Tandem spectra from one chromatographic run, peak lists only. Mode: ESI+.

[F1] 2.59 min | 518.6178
110.0715/1000,129.1013/664,
262.1580/565,518.6206/549,
460.2454/542,257.0895/534,
333.6755/527,515.6221/511,
256.1385/504,268.1171/496,
237.1344/489,199.0734/473,
459.9043/473,324.1434/466,
490.7502/466,219.1178/458,
298.1479/458,498.5936/458,
116.0680/450,181.0453/450,
256.0909/450,283.1469/450,
512.9082/450,186.1288/443,
512.2781/443,144.0726/435,
187.1228/427,205.0498/427

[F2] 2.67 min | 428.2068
428.2051/1000,184.0737/683,
104.1070/522,113.9744/357,
254.9850/353,212.0950/335,
179.0927/312,211.0974/308,
215.1108/286,267.1026/277,
232.1447/268,395.1587/268,
271.1334/263,245.1336/254,
425.2293/254,155.1118/250,
189.1287/250,213.1201/241,
410.2052/241,410.2938/241,
187.0784/232,199.1408/228,
392.8504/228,205.1284/223,
300.1147/223,343.1617/223,
234.1968/219,426.1194/219

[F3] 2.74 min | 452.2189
452.2164/1000,156.0757/380,
112.0871/236,93.0439/164,
381.8839/161,437.2071/159,
201.1292/157,367.1121/157,
110.0695/146,332.1162/141,
411.2811/139,129.1045/134,
314.0730/134,343.1693/134,
111.9125/132,246.1151/132,
313.2069/132,409.2397/130,
141.1008/127,292.1817/127,
317.6696/120,250.9350/118,
268.1597/118,333.1313/118,
130.1071/116,407.2167/116,
356.0518/114,406.2141/114

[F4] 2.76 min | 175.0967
157.0865/1000,175.0986/788,
113.0595/754,111.0857/525,
83.0895/475,119.0815/475,
129.0932/475,133.0670/466,
119.1531/322,158.0871/263,
141.0866/178,157.2010/144,
97.0615/110

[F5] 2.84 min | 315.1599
121.0841/1000,261.1324/751,
149.0593/696,120.0793/665,
313.1540/609,202.1142/478,
188.0759/472,150.0920/460,
107.0485/447,151.0951/435,
252.1646/435,125.1018/428,
209.1207/416,211.0714/410,
158.1920/391,213.0892/385,
221.1176/385,205.0955/360,
224.1311/360,151.1219/354,
185.1259/354,250.1546/348,
279.1758/348,166.0918/342,
212.0806/342,245.1585/342,
280.1471/329,281.2557/329

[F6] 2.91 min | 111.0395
99.0179/1000,77.9315/330,
87.0051/312,88.0224/271,
108.0205/248,97.0281/229,
105.0149/202,79.0587/174

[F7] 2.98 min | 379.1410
207.0672/1000,267.2032/940,
140.0659/747,95.0488/735,
179.0714/675,233.1179/675,
306.1820/650,175.1138/639,
183.1485/626,271.9063/614,
174.0553/603,137.0567/590,
197.0814/578,181.0507/566,
356.1828/566,162.0658/554,
193.0970/542,214.1642/542,
151.0388/530,197.1093/518,
329.1482/518,110.0381/506,
267.1122/506,271.0874/506,
127.0817/494,191.1076/494,
216.1412/482,268.8304/482

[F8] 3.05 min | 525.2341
137.0605/1000,181.0499/814,
133.0643/529,345.1608/471,
327.1584/468,164.0814/439,
203.1078/348,163.0768/343,
199.0587/270,295.1327/252,
189.0948/243,175.0716/240,
325.0959/233,267.1529/225,
205.7962/216,139.0864/186,
505.5017/186,435.6592/184,
343.0928/181,247.0717/167,
120.0878/162,428.2348/162,
109.0311/159,149.0565/159,
219.0970/159,221.0434/159,
406.2084/154,471.2880/154

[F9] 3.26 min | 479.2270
107.0503/1000,187.1102/544,
305.1533/422,460.2412/417,
245.0816/400,175.0797/367,
273.1469/367,147.0806/361,
366.0880/355,191.0747/344,
416.4980/344,193.0860/328,
140.0659/322,195.1158/322,
415.1521/311,233.9200/306,
239.1449/306,365.2137/306,
149.0591/294,311.1274/294,
390.9928/294,109.0374/289,
271.1006/283,459.2864/278,
217.0863/272,385.1500/272,
177.1136/267,272.1556/267

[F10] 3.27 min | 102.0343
88.0233/1000,79.0181/433,
97.0340/383

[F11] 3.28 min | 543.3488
543.3481/1000,412.2511/701,
229.1167/679,185.1293/525,
342.0983/518,258.1597/503,
212.0968/496,299.2096/489,
228.1399/482,166.0899/474,
426.2507/467,452.3219/460,
520.2913/453,182.0581/445,
414.2494/445,541.5993/445,
186.1225/438,257.1163/423,
213.1008/416,384.2649/416,
509.9951/416,102.0496/401,
155.0969/401,440.1024/401,
196.1031/394,181.0497/387,
296.1571/387,484.9939/387

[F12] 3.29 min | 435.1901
435.1902/1000,121.0403/304,
139.0499/290,107.0499/276,
412.7373/219,237.1507/207,
282.0528/202,133.0664/193,
307.1509/188,140.0494/182,
179.1298/179,132.1009/176,
321.1653/173,261.0743/170,
275.1611/168,392.2553/168,
181.0854/165,309.0583/165,
379.1225/165,147.0803/159,
176.9918/156,317.1026/156,
402.1241/151,337.1706/148,
312.1484/142,417.1633/142,
155.1067/139,188.1048/139

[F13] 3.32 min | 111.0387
87.0051/1000,88.0223/467,
99.0139/437,111.0350/370

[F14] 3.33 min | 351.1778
351.1747/1000,197.1259/524,
333.2542/428,254.0619/421,
322.1563/421,165.0658/407,
333.2215/331,87.0496/324,
223.1290/324,256.1384/297,
287.0895/297,335.1840/297,
335.2276/283,349.1976/276,
290.0308/269,317.1697/248,
293.1845/241,260.7916/221,
317.2158/214,331.2178/214,
238.1006/200,251.1677/193,
257.0714/186,315.0773/186,
197.1901/179,207.1158/103,
195.0520/83,251.2433/41

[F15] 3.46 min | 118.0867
118.0871/1000,99.9577/263

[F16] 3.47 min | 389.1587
387.1442/1000,329.3536/871,
97.0693/807,131.0542/796,
123.0773/785,353.1389/764,
109.0684/742,219.0970/731,
211.1318/709,359.1488/699,
183.1080/688,202.0801/677,
319.2193/667,239.1016/624,
167.0710/602,278.1833/591,
174.0709/570,335.2167/559,
217.0919/548,175.0690/538,
179.0659/527,328.1317/527,
344.1526/527,182.1543/505,
309.1107/505,160.1380/495,
161.0575/495,238.0546/495

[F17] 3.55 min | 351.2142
351.2122/1000,216.1002/530,
293.1827/492,153.0930/415,
160.0777/415,251.1300/383,
335.2242/383,306.1610/333,
193.0610/323,214.1671/323,
327.7539/323,235.0918/306,
315.1798/306,236.0988/295,
334.2022/290,95.0488/284,
171.0990/284,197.1483/284,
215.0728/268,335.2497/257,
219.0971/235,343.2057/235,
349.2126/235,159.1209/229,
243.0619/229,313.1678/208,
332.2390/197,113.1080/191

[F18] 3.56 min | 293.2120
145.0501/1000,229.0985/894,
137.0985/813,173.0967/787,
219.1825/747,284.1567/747,
81.0168/720,180.1530/640,
277.1234/640,133.0508/626,
140.0730/600,97.0281/586,
136.0832/586,276.1959/547,
275.9961/520,277.1731/467,
246.1835/440,276.1546/280,
225.0873/267,258.1500/213,
237.8186/147,103.9399/80,
247.8738/80

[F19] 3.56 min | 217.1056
183.1000/1000,217.1068/943,
186.0655/653,157.1211/468,
111.0392/452,171.1016/444,
124.0854/355,155.0770/169

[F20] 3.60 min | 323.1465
323.1477/1000,275.1677/447,
113.0636/399,129.0750/394,
80.9470/372,157.0413/356,
282.1062/340,275.0919/330,
220.9341/319,181.0961/314,
289.1818/309,286.1440/303,
125.0550/292,161.0626/271,
197.0785/261,179.1431/255,
184.0723/255,303.1665/239,
195.1715/229,217.2619/229,
207.1073/223,280.1663/223,
305.1496/207,141.0912/197,
307.1984/186,287.2008/181,
153.1397/176,208.1442/176

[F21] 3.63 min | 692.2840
151.0395/1000,313.0957/533,
181.0480/410,270.0998/306,
137.0636/276,563.3440/272,
690.2733/272,386.1726/268,
690.3561/264,332.1484/260,
244.0981/238,298.1204/234,
269.1532/230,237.1201/222,
284.0663/222,380.1141/222,
170.0527/218,219.0471/218,
295.0849/218,410.1405/218,
309.1143/215,347.1206/215,
690.7068/215,326.1148/211,
480.2029/211,180.0863/207,
237.0834/207,296.1979/207

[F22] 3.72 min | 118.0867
118.0879/1000,106.0195/179,
102.0596/172

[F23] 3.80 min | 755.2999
337.1048/1000,753.2272/747,
338.1541/688,337.1424/674,
187.1163/594,680.7326/594,
571.8212/565,536.5309/543,
193.0858/529,539.9391/522,
713.0786/515,753.3768/500,
711.9556/449,177.1055/442,
239.1263/435,337.1764/435,
399.2120/427,121.1008/420,
649.1931/420,235.1116/406,
243.8962/406,267.0796/406,
735.4406/406,349.1196/398,
384.7362/398,569.2002/398,
197.1622/391,185.1284/384

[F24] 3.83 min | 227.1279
227.1310/1000,209.1492/643,
114.0932/294,209.0802/294,
142.0988/290,97.9722/285,
134.1007/244,113.1016/240,
114.9569/240,99.0443/231,
192.1064/222,185.0391/217,
211.1665/199,145.1075/186,
121.1052/177,158.9629/167,
210.1221/167,204.9501/149,
191.1432/131,143.9580/118,
211.0885/86,125.1195/59

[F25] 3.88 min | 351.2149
351.2112/1000,209.1260/191,
248.0833/191,175.1504/179,
289.1308/179,189.1174/173,
151.1119/171,273.1465/171,
140.0681/162,198.0871/153,
107.0864/150,209.0800/142,
214.1610/136,155.1041/133,
258.2008/133,335.2224/133,
332.3147/130,333.2148/130,
209.0111/121,324.9595/118,
93.0686/107,127.0816/107,
163.1176/95,300.9240/81,
211.1346/78,183.0944/58,
272.1354/58,331.1742/43

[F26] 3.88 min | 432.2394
240.0985/1000,155.1090/720,
227.0927/606,167.0736/583,
123.1160/538,414.2682/538,
277.0834/523,286.0764/508,
300.9102/508,432.2455/508,
369.1518/485,378.2324/462,
147.1235/455,274.1790/447,
210.0960/439,217.1620/432,
250.0755/432,125.0593/424,
199.1489/417,221.1201/417,
151.1119/409,237.1566/409,
287.1500/409,293.1673/409,
304.2263/409,264.0989/402,
381.2152/402,414.2337/402

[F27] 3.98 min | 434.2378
432.2459/1000,311.2146/398,
240.1033/381,222.0890/361,
304.1237/295,415.2314/269,
399.2018/206,165.0889/203,
293.2119/203,375.1116/203,
240.1358/198,146.0815/195,
209.0918/195,183.1081/175,
205.1210/172,268.0911/172,
432.3092/172,368.2263/169,
180.0783/166,260.1053/166,
286.1052/163,391.2128/160,
414.2406/160,111.1147/158,
180.1370/158,299.0616/158,
202.0633/155,243.1208/149

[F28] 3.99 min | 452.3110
452.3124/1000,178.1679/198,
167.1102/185,222.1146/177,
305.9766/167,254.1379/165,
181.0506/162,110.0735/160,
381.7707/160,253.1754/157,
433.1567/157,112.0848/155,
450.2563/155,293.2151/152,
450.2683/152,269.0748/150,
321.1259/142,379.2849/142,
202.0631/137,407.2999/135,
223.1676/132,269.1628/132,
163.0390/130,407.1585/130,
157.0737/127,185.0932/127,
251.1566/127,306.1157/127

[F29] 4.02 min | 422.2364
115.0784/1000,227.1289/1000,
387.1992/977,156.0389/930,
289.1478/802,197.1370/779,
243.1284/779,229.1405/732,
221.1142/721,262.1577/709,
420.2504/686,324.0786/674,
233.1420/651,375.2614/651,
228.1290/640,228.9660/640,
266.1025/640,375.2267/640,
154.0562/616,385.2144/616,
309.1944/604,386.2183/604,
233.0752/593,268.1559/593,
405.2672/593,171.0954/582,
201.1288/558,245.1351/558

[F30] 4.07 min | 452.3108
452.3113/1000,156.0761/292,
95.0603/224,221.1202/203,
421.2251/201,407.2949/198,
277.1895/189,111.0434/183,
450.2614/183,217.1446/180,
181.1228/177,393.2334/177,
293.1709/168,383.0613/165,
173.1201/159,141.0840/156,
375.2269/156,313.2064/153,
275.1577/150,231.1249/147,
413.1572/145,139.1193/142,
435.3066/142,133.0645/139,
433.2469/139,417.2565/136,
311.2253/133,316.0944/133

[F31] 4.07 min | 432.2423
311.2188/1000,414.2420/706,
395.2492/587,422.1844/545,
110.1048/490,139.1113/469,
367.2410/455,399.2182/455,
217.1270/441,107.0474/434,
252.1327/434,176.9944/427,
287.1030/413,214.9910/406,
165.1245/399,152.0616/392,
179.1017/392,181.0532/392,
233.1117/392,393.2480/385,
189.1094/378,109.0996/371,
114.0358/371,208.0897/364,
306.1296/364,313.2302/364,
300.1247/357,127.0749/350

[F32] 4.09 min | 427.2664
427.2675/1000,143.0983/276,
425.2757/225,178.1309/177,
181.0854/157,327.7108/155,
209.1177/148,381.1497/145,
203.8929/143,301.0451/143,
196.0306/140,237.1783/140,
252.2307/140,425.2356/138,
235.0523/136,357.1890/133,
207.1388/131,283.2025/131,
365.2895/131,153.0906/128,
269.1434/128,101.0639/126,
121.1030/126,145.0741/123,
155.1166/123,293.2187/123,
289.1988/121,393.2297/119

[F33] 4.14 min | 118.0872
118.0878/1000,84.9663/213

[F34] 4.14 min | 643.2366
191.0728/1000,263.0919/592,
181.0612/497,93.0687/446,
338.0981/439,208.0724/401,
225.0789/401,641.1995/395,
295.1756/388,177.0498/369,
189.0792/369,120.0784/357,
489.1786/357,167.0694/350,
386.1332/344,557.1137/344,
613.2166/338,449.1306/331,
191.0964/318,332.1553/318,
554.1757/318,121.0635/312,
281.1219/312,365.0156/312,
115.0506/306,207.0611/299,
222.1708/299,417.1550/299

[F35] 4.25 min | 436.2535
401.2212/1000,213.1106/795,
228.1353/699,231.1235/609,
245.1373/577,417.2690/513,
130.1296/507,176.1149/468,
227.1294/455,157.0871/436,
251.0859/423,173.0888/417,
251.1237/391,384.2197/378,
419.2269/378,175.0980/372,
184.0751/372,402.2242/372,
214.0216/365,307.0974/365,
199.1407/359,183.1457/353,
319.1556/346,163.1127/327,
193.0886/327,239.9879/327,
416.2736/327,200.2363/321

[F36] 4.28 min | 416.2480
416.2507/1000,302.1395/823,
401.2149/734,172.0938/637,
168.0754/564,247.0920/541,
361.2739/516,400.7382/516,
197.1372/492,224.9442/492,
245.0681/484,223.0727/468,
181.0507/460,231.0887/460,
149.0930/444,102.0656/436,
388.2224/427,303.1493/411,
370.1460/411,208.0726/403,
296.2219/403,329.1698/395,
139.1076/387,167.0720/387,
195.0929/387,99.0436/379,
277.2128/379,410.2010/379

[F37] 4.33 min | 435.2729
383.2353/1000,229.1194/714,
435.2724/463,119.0813/446,
193.1327/406,197.1342/400,
222.1294/400,175.0716/377,
196.1223/360,420.1853/360,
208.1068/349,173.1279/337,
227.1408/332,416.2318/332,
433.2323/332,406.1258/320,
361.2465/314,401.2195/314,
179.1377/309,227.1857/309,
264.8587/309,433.2460/309,
149.0638/303,419.1794/303,
433.1442/297,172.1354/280,
260.2012/274,252.0821/269

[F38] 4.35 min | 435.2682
435.2735/1000,282.2197/354,
203.0789/333,149.0614/321,
433.2471/313,107.0845/304,
412.9876/280,229.1549/268,
285.1091/268,179.1245/259,
257.1575/239,125.0964/235,
220.9489/226,299.1475/226,
324.2120/226,228.1216/214,
324.6839/214,397.2358/214,
85.0268/210,291.1865/210,
365.2362/210,389.1864/210,
208.0782/202,381.1884/202,
163.0365/198,206.1043/198,
345.2046/193,382.2370/193

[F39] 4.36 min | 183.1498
156.1372/1000,183.1525/819,
100.0747/500,111.1210/458,
118.8906/388,165.0928/335,
119.0901/314,157.1411/309,
95.0837/271,159.9709/261,
166.1403/255,113.9659/202,
97.9723/112,160.0652/96,
150.1216/64

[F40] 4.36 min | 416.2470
302.1393/1000,379.2388/829,
230.1244/767,181.0507/706,
187.0820/521,181.1363/507,
240.1450/507,161.0602/486,
191.1390/486,287.1100/473,
125.0987/466,132.0118/466,
139.0795/445,151.0803/445,
235.1346/425,175.1612/418,
250.1513/418,275.1975/418,
345.2159/418,237.0804/411,
363.2938/411,189.1107/397,
359.6692/397,399.2433/397,
327.2755/384,135.0440/377,
399.2950/370,233.0815/363

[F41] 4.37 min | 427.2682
427.2713/1000,425.2256/845,
269.1435/542,159.1109/535,
229.1558/527,219.1001/504,
409.2755/481,273.1238/457,
135.0902/442,337.2328/434,
271.1464/426,147.0779/419,
320.0335/403,419.2205/403,
224.9412/388,305.1880/388,
325.1535/388,189.1122/380,
204.1513/380,375.2598/372,
393.2276/357,407.2431/357,
177.0897/333,268.0944/326,
250.9191/318,258.1980/318,
177.1320/310,193.1633/310

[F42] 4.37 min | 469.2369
181.0507/1000,186.0194/716,
153.0931/688,377.1280/688,
469.2411/633,299.0961/615,
227.0601/569,397.2003/550,
424.2091/550,165.0914/542,
397.2360/542,334.2132/504,
299.1648/486,467.2382/486,
272.1260/477,296.1912/477,
436.2531/449,289.1921/440,
393.1971/440,336.1858/431,
197.0758/413,288.1147/404,
288.8777/385,135.0764/367,
182.0820/358,285.1294/349,
433.2480/349,433.3184/349

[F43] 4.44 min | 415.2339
167.1102/1000,171.1016/752,
191.1488/752,125.1008/651,
165.0899/651,283.1723/642,
153.0977/615,262.1160/615,
263.0985/596,235.1306/569,
230.1179/550,233.1542/550,
249.1241/550,291.2034/550,
399.2375/550,374.1956/542,
132.8445/532,241.1039/523,
335.2204/514,260.1436/486,
413.2745/486,137.1055/477,
167.7893/468,397.1780/459,
195.1353/449,297.1566/449,
355.2527/449,159.1183/440

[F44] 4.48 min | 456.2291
456.2299/1000,454.3194/392,
251.1395/378,423.2582/349,
397.1646/316,419.2814/301,
419.2367/287,149.1149/277,
268.0650/277,421.2131/273,
295.0870/268,437.1877/263,
446.8253/263,137.0590/249,
291.2103/244,255.0960/239,
419.3384/239,259.1379/230,
389.1904/220,179.1086/215,
217.1359/215,454.2008/215,
454.2389/215,183.1000/211,
317.1876/206,405.2196/206,
263.1631/201,327.1783/201

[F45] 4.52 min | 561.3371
561.3318/1000,245.1459/688,
259.0002/520,135.0832/512,
386.2155/512,165.1348/496,
140.1153/488,469.7487/448,
143.1125/440,297.2080/424,
502.2087/424,524.3298/424,
453.3326/416,371.2367/408,
487.3561/408,321.1154/392,
181.0640/384,405.2355/384,
414.1520/384,337.0916/376,
450.1679/376,559.5850/376,
180.9516/368,364.0367/368,
477.1887/368,295.1656/352,
377.2321/352,381.1923/352

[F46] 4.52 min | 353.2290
353.2310/1000,351.2172/231,
80.9542/199,149.0736/193,
159.1159/193,196.7661/184,
211.1319/184,267.0797/181,
145.1148/178,202.0689/178,
203.1215/178,334.1476/178,
211.0655/170,336.8093/170,
213.1094/161,334.0314/161,
183.1000/155,344.6988/155,
165.0888/152,300.9174/152,
317.1982/152,319.1059/152,
125.0550/149,173.1385/149,
337.2034/149,336.2003/135,
168.0985/129,321.2330/126

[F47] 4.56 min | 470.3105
357.2077/1000,227.1229/980,
399.3068/684,181.0854/643,
453.2523/643,455.1927/643,
468.3238/602,419.2842/592,
468.8014/592,429.0418/561,
301.0692/551,177.1347/541,
341.2529/541,451.3076/531,
470.3114/531,146.0286/520,
93.0668/500,140.0659/480,
415.1114/480,236.0316/469,
305.2261/469,333.1927/469,
370.9572/469,187.1137/459,
249.1555/459,262.1837/459,
283.0721/459,191.1461/449

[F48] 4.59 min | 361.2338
163.0745/1000,291.2035/771,
331.1166/478,359.3298/433,
196.0361/408,343.1873/401,
359.2140/395,232.1749/382,
297.1669/382,307.1807/382,
106.0359/376,331.1528/338,
342.1532/331,179.0873/318,
297.2149/318,315.1304/318,
282.0528/312,309.2017/306,
324.2149/306,133.0806/299,
200.1378/293,167.0743/287,
191.0691/287,205.0754/287,
219.0324/261,282.2198/261,
189.0821/255,217.1623/255

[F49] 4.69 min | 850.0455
807.9929/1000,850.0341/779,
809.0200/615,184.1723/598,
167.0692/590,618.6741/574,
338.1278/549,231.1584/517,
372.2297/508,225.1202/492,
797.3860/492,554.0267/467,
649.6953/451,172.0704/443,
219.1061/434,534.2867/434,
698.2300/434,755.1519/434,
213.0921/426,523.2474/426,
208.0612/418,523.3337/418,
544.3091/418,561.3879/418,
699.7699/410,760.0272/410,
263.1536/402,380.2190/402

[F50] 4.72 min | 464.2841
241.1411/1000,221.1424/830,
429.2464/830,321.1441/770,
445.2972/750,445.2260/720,
428.2188/650,139.0491/640,
259.1732/640,173.1151/630,
227.1230/630,203.1244/600,
380.1414/590,141.9687/580,
328.0456/570,462.2436/560,
448.2428/540,411.2504/520,
341.0989/510,89.0587/500,
279.2223/500,349.1905/500,
444.2240/500,446.2920/500,
277.1401/490,428.8938/490,
189.1136/470,236.1661/450

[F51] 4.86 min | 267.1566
267.1567/1000,251.2024/600,
95.0488/575,251.1678/550,
123.1174/525,152.0838/492,
225.0425/475,233.1998/450,
145.1004/417,223.1261/408,
207.1388/400,209.1550/400,
249.1273/375,177.0553/358,
213.0716/358,235.0979/292,
248.9202/283,241.1533/242,
203.1384/117

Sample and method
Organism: Homo sapiens
MS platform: maXis
Study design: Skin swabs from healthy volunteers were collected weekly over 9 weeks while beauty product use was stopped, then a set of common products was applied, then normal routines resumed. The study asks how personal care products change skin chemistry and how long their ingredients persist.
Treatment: personal products resumed
Method: C18 positive ESI, maXis Q-TOF
Time: week 9
Material: skin swab, Foot
Clinical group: healthy
Title: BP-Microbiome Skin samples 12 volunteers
